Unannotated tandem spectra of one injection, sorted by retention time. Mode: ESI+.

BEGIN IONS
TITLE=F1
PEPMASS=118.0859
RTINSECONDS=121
98.9881 22
118.0869 100
END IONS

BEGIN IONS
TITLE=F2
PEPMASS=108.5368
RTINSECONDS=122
86.0056 33
87.0013 9
87.5045 31
89.5094 27
96.4902 25
97.5149 24
98.5111 100
105.0127 29
END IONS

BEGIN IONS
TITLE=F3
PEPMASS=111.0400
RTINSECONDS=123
87.0052 57
88.0260 42
97.0260 49
99.0123 100
99.9636 27
108.0133 49
108.0762 18
END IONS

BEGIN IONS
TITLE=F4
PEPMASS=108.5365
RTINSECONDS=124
86.0084 28
87.0029 29
97.5162 34
97.7283 7
98.5114 100
END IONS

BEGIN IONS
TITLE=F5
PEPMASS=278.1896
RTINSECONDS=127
91.0582 27
105.0697 39
121.0657 27
166.0607 33
167.0382 34
189.1257 29
191.0854 32
193.0636 17
205.1179 29
217.0713 25
223.1467 29
225.1527 25
233.1328 34
239.0861 21
240.9988 29
278.1855 100
END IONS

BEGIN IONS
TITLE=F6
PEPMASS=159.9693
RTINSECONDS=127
84.9589 31
125.9881 28
129.0342 52
131.9683 48
137.9867 32
141.0887 51
144.0867 37
159.9684 100
END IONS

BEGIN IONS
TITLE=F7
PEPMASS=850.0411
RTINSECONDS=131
233.0964 26
287.0860 25
299.9282 35
331.1778 26
357.9553 44
358.9263 24
388.9899 42
431.9614 27
478.2047 33
501.1638 27
524.9893 27
527.0638 25
543.9740 53
563.9676 32
604.1771 35
630.1075 35
675.9884 42
687.1991 39
793.1234 25
807.9958 100
809.0059 36
812.9978 31
END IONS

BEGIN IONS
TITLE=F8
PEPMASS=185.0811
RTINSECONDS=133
87.9477 36
95.0487 10
115.9630 6
121.0986 41
125.0557 24
140.0729 27
142.9603 28
149.0225 36
153.0558 42
155.0423 39
158.0518 37
160.9692 41
161.9696 36
162.0151 23
163.1101 38
163.9617 35
165.0862 5
166.0890 24
166.1453 18
167.1076 30
185.0785 100
END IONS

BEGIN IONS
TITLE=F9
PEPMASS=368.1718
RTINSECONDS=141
101.0598 18
124.0543 18
125.0438 16
137.0564 31
153.0634 14
167.0715 100
167.1024 30
168.0803 15
179.0765 20
197.1146 16
208.0494 20
240.0707 14
288.0940 14
288.1648 18
289.0632 15
303.1177 19
309.1139 18
315.1247 20
317.1270 16
333.1338 14
346.1652 14
353.0638 17
END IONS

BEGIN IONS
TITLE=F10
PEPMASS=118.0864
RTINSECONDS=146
98.9564 20
118.0855 100
END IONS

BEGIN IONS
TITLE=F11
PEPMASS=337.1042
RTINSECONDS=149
139.1099 59
151.0948 48
155.0051 46
213.0251 40
219.0970 41
223.1349 39
229.0773 33
237.0404 31
238.7789 63
241.1069 29
257.2562 43
266.9236 37
272.0962 25
283.1454 33
294.0428 35
303.3047 33
319.0558 44
319.2760 64
321.1008 28
335.2529 46
335.3330 27
337.1003 100
END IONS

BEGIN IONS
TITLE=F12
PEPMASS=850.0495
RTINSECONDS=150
198.1767 16
204.0830 17
277.1067 24
299.9283 19
309.9640 23
329.9779 19
354.8705 21
379.1725 19
391.0787 17
401.0402 18
451.9576 22
453.0867 22
460.9784 16
516.9041 24
549.1888 19
663.5955 17
676.0012 18
695.9769 22
733.1288 24
808.0015 100
809.0080 61
850.0529 36
END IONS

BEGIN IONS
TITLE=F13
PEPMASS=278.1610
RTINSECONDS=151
91.0572 79
109.0663 57
120.0844 50
132.1008 49
137.0938 52
141.0864 59
155.0886 34
178.0830 44
181.1228 35
185.1121 31
205.1180 50
206.1243 32
220.0544 38
230.9798 37
233.1329 93
234.1387 43
237.0925 38
243.1211 51
243.1752 85
244.1206 100
245.0773 38
263.0856 47
END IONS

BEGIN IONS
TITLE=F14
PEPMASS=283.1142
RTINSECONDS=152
105.0718 25
146.0478 34
151.0754 22
158.9905 10
179.1804 17
187.0755 55
213.0803 10
215.1777 37
217.1329 21
221.0050 23
225.1200 15
235.2107 43
243.0308 8
251.0870 38
261.0710 17
261.1128 16
265.1436 17
265.2569 8
266.0053 14
281.1320 66
283.1136 100
END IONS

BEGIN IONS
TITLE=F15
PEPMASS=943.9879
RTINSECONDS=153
163.0787 38
177.1161 40
181.0961 25
231.0554 26
244.0825 33
284.0997 29
309.1072 31
315.0456 28
444.0768 27
445.1960 27
462.0977 27
467.1841 58
468.1900 48
487.1495 26
514.1059 33
545.9606 31
564.9299 39
858.0152 27
882.1619 29
898.1697 28
914.1833 36
943.9976 100
END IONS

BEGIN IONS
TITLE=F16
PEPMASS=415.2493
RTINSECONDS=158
89.0642 100
112.9092 66
133.0851 97
135.0808 68
139.0466 55
140.0705 70
175.0768 47
190.0152 67
202.1054 57
216.1188 58
242.1327 68
263.0887 43
274.0178 51
346.9164 37
359.1787 62
361.0800 38
367.0388 41
372.1791 42
382.1317 66
385.1570 49
413.2538 47
415.2546 70
END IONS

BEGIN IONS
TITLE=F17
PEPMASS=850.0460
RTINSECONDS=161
229.9254 49
250.0787 47
259.0286 43
271.1100 76
275.1477 42
276.9709 41
282.0426 43
360.9101 52
392.1329 47
452.9301 43
481.1219 49
517.0261 43
539.1816 69
557.0947 46
675.9653 44
706.0507 42
735.1592 46
751.8870 49
807.9926 100
823.9401 43
847.3454 53
850.0541 98
END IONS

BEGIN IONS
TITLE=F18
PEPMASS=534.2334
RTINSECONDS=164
114.0931 24
119.0487 24
137.0592 75
139.0724 26
165.0683 26
179.0685 22
189.0546 26
192.9890 29
195.0770 28
223.0933 23
267.1607 22
271.0918 100
271.1198 22
273.1022 22
285.1153 38
301.1241 23
303.1178 27
306.0772 24
315.1202 24
344.1008 25
361.1481 26
528.5664 24
END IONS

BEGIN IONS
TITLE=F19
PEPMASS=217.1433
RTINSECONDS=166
85.0652 46
111.0412 34
121.0964 52
133.0645 47
153.0880 38
154.8319 38
155.0447 14
155.1091 40
156.0240 49
173.0835 25
174.0682 100
177.0525 36
183.1079 44
197.0114 48
201.0894 28
204.0801 60
217.1434 53
END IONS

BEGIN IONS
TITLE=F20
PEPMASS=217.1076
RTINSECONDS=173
87.0439 72
90.9066 8
94.0724 29
101.0578 74
127.0704 67
139.0770 64
139.1122 67
153.0979 8
155.0670 67
155.1066 100
157.1185 83
173.0911 75
183.0971 76
183.1348 50
END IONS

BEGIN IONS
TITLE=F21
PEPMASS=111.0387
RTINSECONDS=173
74.9748 41
87.0013 100
90.0085 56
96.0077 46
108.0163 19
END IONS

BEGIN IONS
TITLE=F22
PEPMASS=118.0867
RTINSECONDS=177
116.9670 28
117.0681 17
118.0861 100
118.1244 13
END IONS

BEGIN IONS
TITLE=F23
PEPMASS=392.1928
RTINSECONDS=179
85.0634 70
113.1302 49
137.0543 55
151.0753 100
169.0509 51
177.1002 70
181.0510 60
205.2462 45
236.0926 47
242.1452 43
260.1488 92
261.1577 42
269.0813 49
279.1655 52
311.0920 65
339.1261 45
343.1208 55
361.1747 65
373.1425 50
375.0651 48
377.3245 50
392.1903 75
END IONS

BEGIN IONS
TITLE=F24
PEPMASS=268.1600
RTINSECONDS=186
84.9351 60
87.0792 60
91.0564 64
107.0886 63
113.0635 45
129.0321 25
133.0737 33
136.0438 42
139.1146 84
141.0911 11
150.0411 22
167.1025 46
202.0603 69
203.1072 59
207.0643 82
209.1147 52
231.1037 48
252.1927 70
266.1739 35
268.1614 100
END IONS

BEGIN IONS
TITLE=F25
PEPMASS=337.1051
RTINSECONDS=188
89.0548 38
127.8628 27
144.9831 33
149.1318 31
151.0705 33
181.0479 59
183.0220 48
183.0731 33
189.0903 41
203.7793 31
211.0712 28
227.1259 56
246.1491 40
252.9984 30
290.0816 35
301.1932 43
317.1839 31
321.2007 31
326.9839 31
328.0921 48
335.1918 49
337.1056 100
END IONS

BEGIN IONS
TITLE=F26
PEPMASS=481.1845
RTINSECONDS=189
102.0515 18
137.0599 100
151.0387 20
168.0675 17
176.0646 24
185.0824 19
190.0619 18
221.0618 31
224.0832 17
267.1412 19
269.0714 17
285.1116 18
298.1236 26
303.1940 20
305.0800 23
361.1368 20
401.1437 22
421.1681 33
423.1978 21
433.1613 27
452.2408 21
463.0681 20
END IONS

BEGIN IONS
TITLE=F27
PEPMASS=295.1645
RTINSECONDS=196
80.9469 23
91.0241 18
95.0836 33
121.0363 31
121.0986 33
122.0411 25
151.0998 22
163.0619 20
165.0581 20
182.0470 26
195.1326 36
205.1607 40
217.1593 21
221.1143 23
223.1171 25
224.0475 20
241.1502 30
255.2705 27
277.1564 100
277.1840 26
278.2031 23
293.1368 24
END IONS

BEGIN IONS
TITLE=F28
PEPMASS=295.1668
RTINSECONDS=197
93.0668 92
95.9385 56
110.0756 82
121.0405 67
123.0887 72
149.1294 71
154.0908 72
162.0709 85
180.0810 54
181.0506 94
189.0903 72
193.1218 89
197.1371 100
237.0912 65
239.8093 35
243.1021 76
254.1031 47
265.0239 49
275.8738 47
277.0704 54
277.1552 58
279.1367 92
END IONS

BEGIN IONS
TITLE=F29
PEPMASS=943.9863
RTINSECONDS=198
219.0589 20
238.1007 25
297.1052 23
309.2121 22
313.1079 21
401.1200 23
439.1224 20
501.2200 29
529.0422 20
545.2131 25
553.0532 27
585.1846 20
618.5941 25
678.0119 20
683.2084 20
700.0791 20
834.2438 22
871.2023 21
909.0756 25
916.3124 19
926.1896 25
943.9872 100
END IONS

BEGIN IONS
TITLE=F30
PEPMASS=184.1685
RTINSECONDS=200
85.0634 30
91.0507 29
95.0468 24
100.0750 24
112.8671 14
115.9866 17
122.1048 27
123.1152 36
125.0328 18
125.9860 17
127.1108 23
131.9661 20
138.0499 28
143.9986 18
153.0611 53
154.0563 22
156.1375 74
159.9670 58
165.0888 16
166.9921 23
179.9743 28
184.1694 100
END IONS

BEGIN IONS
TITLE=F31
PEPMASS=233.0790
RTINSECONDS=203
92.8905 3
114.1039 4
181.9801 3
197.8552 1
217.1448 6
220.0133 2
231.0737 3
231.1281 2
233.0783 100
END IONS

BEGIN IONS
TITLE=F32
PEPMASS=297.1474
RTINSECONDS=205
107.0537 55
110.0652 38
134.9563 53
145.0981 50
161.1309 51
165.0736 45
165.1196 47
166.0814 38
177.0501 50
178.1017 39
179.1007 41
193.1246 44
223.1292 44
230.0504 38
233.0906 40
237.0896 58
237.1263 51
252.1992 44
261.1881 70
267.0830 100
279.1384 60
279.1724 44
END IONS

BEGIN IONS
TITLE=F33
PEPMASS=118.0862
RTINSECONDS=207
101.0060 13
118.0869 100
END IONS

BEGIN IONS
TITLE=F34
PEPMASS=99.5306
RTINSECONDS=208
88.0223 48
90.5279 40
90.6358 11
97.0261 100
99.5305 85
END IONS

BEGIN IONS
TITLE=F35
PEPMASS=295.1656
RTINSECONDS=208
91.0033 25
117.0918 33
121.0396 21
127.0795 19
138.0265 28
149.0566 21
160.0526 24
162.0785 23
204.9928 24
211.1319 20
221.1233 23
231.1733 23
237.1569 25
241.1461 46
259.0258 21
259.1639 26
260.1533 19
277.1518 83
278.1535 22
279.2088 29
280.1630 20
295.1670 100
END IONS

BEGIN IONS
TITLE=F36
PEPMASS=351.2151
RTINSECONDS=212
85.0635 26
113.0615 16
115.1105 20
122.0698 18
167.1129 20
175.0981 16
187.0104 23
210.1136 19
227.1290 16
229.9299 17
235.0945 71
236.1090 23
249.1243 20
251.2404 17
277.1075 23
293.1389 28
333.2108 26
333.2870 18
334.2168 23
337.3641 21
349.1965 16
351.2126 100
END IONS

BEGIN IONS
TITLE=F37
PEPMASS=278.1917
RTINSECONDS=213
95.0895 67
107.0743 80
158.1070 85
162.0988 58
191.0775 59
205.0954 52
207.0760 100
207.1132 62
225.1023 70
232.0387 83
237.0957 89
241.1782 29
243.1239 85
258.1150 95
261.1194 48
261.1869 50
END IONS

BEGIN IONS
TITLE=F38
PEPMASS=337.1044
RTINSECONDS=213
95.0856 34
109.0249 23
142.1178 34
146.0599 23
153.0512 32
158.9604 26
184.9013 33
185.1311 46
205.0469 25
255.2611 38
279.1158 29
280.0898 27
308.1084 28
308.6740 41
310.9063 51
316.1616 33
319.0667 42
319.1768 32
321.1260 30
335.1476 33
335.1818 48
337.0995 100
END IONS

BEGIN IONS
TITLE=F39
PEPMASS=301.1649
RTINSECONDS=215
107.0521 68
123.0821 54
133.1035 38
134.0961 33
137.0585 100
138.0638 53
145.1004 47
163.1025 41
181.0657 56
209.0630 48
227.1310 46
247.1358 37
253.9700 52
258.0796 37
265.0939 50
267.1529 55
267.2063 50
269.0389 46
271.7160 59
274.1134 38
283.1570 47
299.1440 53
END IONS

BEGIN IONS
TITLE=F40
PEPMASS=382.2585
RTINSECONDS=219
111.0434 30
123.0490 34
124.0455 37
141.0534 41
159.1234 45
177.0556 36
177.1293 35
179.0607 38
201.0895 32
212.0804 31
228.1006 32
246.1865 34
247.1388 34
290.2090 72
308.2410 41
327.2141 30
337.2178 30
345.2045 31
351.1766 37
359.1827 34
363.3200 29
382.2580 100
END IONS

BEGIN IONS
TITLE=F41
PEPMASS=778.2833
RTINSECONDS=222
107.0454 21
162.1063 24
168.0779 19
181.0493 100
199.0581 24
235.0980 19
262.1386 22
265.1245 27
289.0736 22
309.0793 32
311.0921 19
317.1131 26
325.0995 47
331.1165 22
331.1636 27
333.1236 19
343.0973 50
343.1466 22
373.1772 20
427.1125 28
512.1201 24
693.9752 19
END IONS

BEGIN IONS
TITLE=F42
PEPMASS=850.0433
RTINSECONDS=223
152.0642 43
175.0454 36
175.9803 39
205.0469 40
223.0875 45
331.1057 48
359.9404 43
377.2010 45
388.1438 47
431.7097 48
483.1869 40
529.0605 37
618.2431 41
623.2157 36
625.2123 36
655.9824 38
753.1580 41
804.3098 37
807.9965 100
808.9885 60
848.4168 43
850.0539 80
END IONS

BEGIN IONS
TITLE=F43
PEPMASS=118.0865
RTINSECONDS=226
113.9617 14
118.0879 100
END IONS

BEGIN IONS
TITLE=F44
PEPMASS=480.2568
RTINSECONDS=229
108.0515 20
123.1152 20
133.0623 19
135.0856 22
137.0637 18
138.0733 20
184.9906 20
185.1273 20
210.1136 19
211.1464 19
217.1448 19
223.0579 20
232.1235 19
255.1215 20
283.1703 100
284.1757 31
289.1515 25
363.1876 21
419.9533 19
459.2477 24
461.2239 31
463.3038 19
END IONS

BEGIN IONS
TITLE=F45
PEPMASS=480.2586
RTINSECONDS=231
83.0532 50
106.0257 46
107.0480 42
119.0858 41
125.0974 37
133.0693 34
133.0901 100
155.0994 40
166.0918 44
183.1002 34
191.0748 44
209.0949 38
247.1641 37
253.1600 40
254.1034 37
255.1375 47
283.1779 94
284.1752 36
307.1813 35
383.1317 37
412.7536 37
460.2795 39
END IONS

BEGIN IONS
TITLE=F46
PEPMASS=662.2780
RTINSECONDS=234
123.0446 42
149.0566 33
153.0522 37
153.0906 59
177.0511 36
180.0409 33
181.0468 61
181.0907 33
183.0812 33
191.0678 51
209.0807 100
232.0174 35
264.0894 37
297.1120 33
307.1426 37
357.1249 37
393.1612 37
417.1524 79
433.2724 36
465.2783 42
499.3258 44
628.3128 32
END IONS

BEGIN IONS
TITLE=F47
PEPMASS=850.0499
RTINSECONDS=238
167.0692 34
205.0896 35
217.1125 34
234.9700 35
269.1596 40
285.0789 44
296.0029 48
339.0273 34
342.2781 38
347.1686 38
362.1388 44
441.1159 35
448.1496 39
450.2563 37
451.2819 40
456.0623 37
471.9614 34
546.1837 34
577.2052 38
623.2008 35
678.1517 37
807.9859 100
END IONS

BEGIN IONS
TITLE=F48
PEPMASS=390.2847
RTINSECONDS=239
123.1152 48
124.0611 50
125.0928 44
149.0269 42
157.0920 52
163.1432 41
171.0964 41
173.1385 42
189.1204 45
207.1388 42
217.1359 41
255.1881 40
293.1675 54
297.2423 48
307.1879 60
326.1183 41
354.2516 100
354.2830 97
355.0467 48
355.2690 66
371.1639 42
373.2657 40
END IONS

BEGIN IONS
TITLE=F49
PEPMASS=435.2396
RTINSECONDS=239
97.0633 60
100.0492 60
109.0685 80
136.0832 99
149.0590 91
179.0926 73
183.0623 63
209.0822 75
223.1647 61
231.1264 100
239.1171 60
244.9032 73
247.0857 61
265.1016 63
283.1288 84
285.1360 63
327.1458 80
331.1491 60
382.2253 61
400.2088 64
404.1796 61
418.2551 59
END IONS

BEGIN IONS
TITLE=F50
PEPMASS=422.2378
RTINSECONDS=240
131.0838 53
155.1068 51
199.0960 52
201.0783 41
217.1058 93
217.1447 51
221.1145 40
225.1082 40
226.1115 60
227.0780 49
228.1364 43
241.1380 51
243.1225 60
258.8307 85
263.0793 43
293.1472 46
307.1148 56
307.1740 43
351.2214 54
385.2241 66
386.2272 73
387.2011 100
END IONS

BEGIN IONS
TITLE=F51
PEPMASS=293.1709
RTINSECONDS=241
90.9749 64
92.0570 100
107.0742 71
109.1017 84
198.1041 70
199.1519 79
202.0746 85
209.0487 74
219.1413 85
226.9522 74
228.0136 89
273.9654 71
274.1794 45
275.1974 79
277.1797 49
293.1744 64
END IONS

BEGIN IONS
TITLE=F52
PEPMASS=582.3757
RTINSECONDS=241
89.0597 82
102.0690 91
143.1082 84
161.0652 100
163.0746 86
165.0863 71
199.0762 74
206.1016 88
221.1115 64
239.0741 86
249.1116 74
265.1566 63
302.6994 64
326.0896 78
404.1157 93
440.1353 62
481.2356 68
492.8526 64
509.2675 68
566.0599 62
579.3356 88
580.3043 87
END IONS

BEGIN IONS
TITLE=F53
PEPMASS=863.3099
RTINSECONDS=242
137.0263 39
175.0400 34
181.0853 40
205.0443 37
227.0748 31
269.0910 31
273.1268 40
297.0667 27
321.2469 27
331.1236 29
341.1424 34
358.1284 30
388.1357 27
431.0901 27
435.2939 32
454.1621 28
465.2694 32
514.1507 27
677.1990 28
713.2688 31
844.9399 32
863.3067 100
END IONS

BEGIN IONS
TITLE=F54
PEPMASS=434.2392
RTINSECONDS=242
137.0565 99
148.0462 69
153.0880 76
165.0504 63
205.0867 100
221.1409 72
236.0712 79
236.1048 64
261.2251 65
275.2005 65
281.0819 73
281.1799 75
307.1529 71
343.2680 65
359.1713 68
361.2766 64
379.2731 76
386.1995 75
397.2156 67
402.2513 67
417.2481 67
432.3086 73
END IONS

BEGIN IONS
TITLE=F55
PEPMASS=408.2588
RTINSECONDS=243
99.0416 28
109.0663 31
143.0911 46
162.0835 29
179.0606 29
199.1349 34
205.0383 30
211.1318 30
217.1446 34
246.1428 56
257.1542 35
277.1000 27
298.1133 36
337.1301 37
352.9744 34
355.2094 53
356.2462 30
367.1456 44
373.2183 100
374.2190 56
379.1183 31
388.2141 29
END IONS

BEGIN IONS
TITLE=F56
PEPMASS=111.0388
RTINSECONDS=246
74.9749 89
87.0032 100
88.0205 97
END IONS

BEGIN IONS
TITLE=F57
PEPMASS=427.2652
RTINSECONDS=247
101.0619 39
123.0821 33
140.0706 38
163.1077 30
181.0453 30
181.0855 29
211.1291 42
221.1470 28
241.0793 31
291.1968 32
293.2357 31
308.1364 34
349.2311 29
376.1749 32
377.1703 29
377.3016 34
389.2884 28
393.2198 27
393.2639 32
409.2592 37
411.2544 36
427.2661 100
END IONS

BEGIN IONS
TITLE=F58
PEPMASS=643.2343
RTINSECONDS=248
140.1459 50
157.0688 50
166.0840 39
167.0685 58
181.0493 69
191.0712 100
219.0972 40
239.1694 42
241.1565 50
265.1016 45
267.1057 40
271.1627 44
275.1084 45
313.1584 47
331.1130 45
338.2044 53
369.0987 41
387.1419 53
399.1597 47
413.1533 41
444.1482 45
643.2415 80
END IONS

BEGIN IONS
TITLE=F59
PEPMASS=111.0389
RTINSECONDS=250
87.0033 72
88.0224 46
97.0281 44
99.0131 68
100.0314 85
101.0540 17
102.0315 51
111.0414 100
END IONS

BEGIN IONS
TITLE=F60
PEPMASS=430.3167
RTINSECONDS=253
99.0437 46
123.0778 42
125.0973 42
126.1022 44
131.0871 47
142.0919 42
143.1065 41
153.0956 41
155.1068 42
165.0915 42
169.0835 47
187.1029 42
188.1158 45
223.1381 51
227.1260 100
315.1799 55
377.2639 41
379.2116 58
397.2670 41
407.8409 55
413.2177 62
428.2304 51
END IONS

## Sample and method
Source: Homo sapiens
Instrument: maXis
Sample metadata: treatment: personal products resumed; clinical group: healthy; method: C18 positive ESI, maXis Q-TOF; time: week 9; material: skin swab, Face
Study: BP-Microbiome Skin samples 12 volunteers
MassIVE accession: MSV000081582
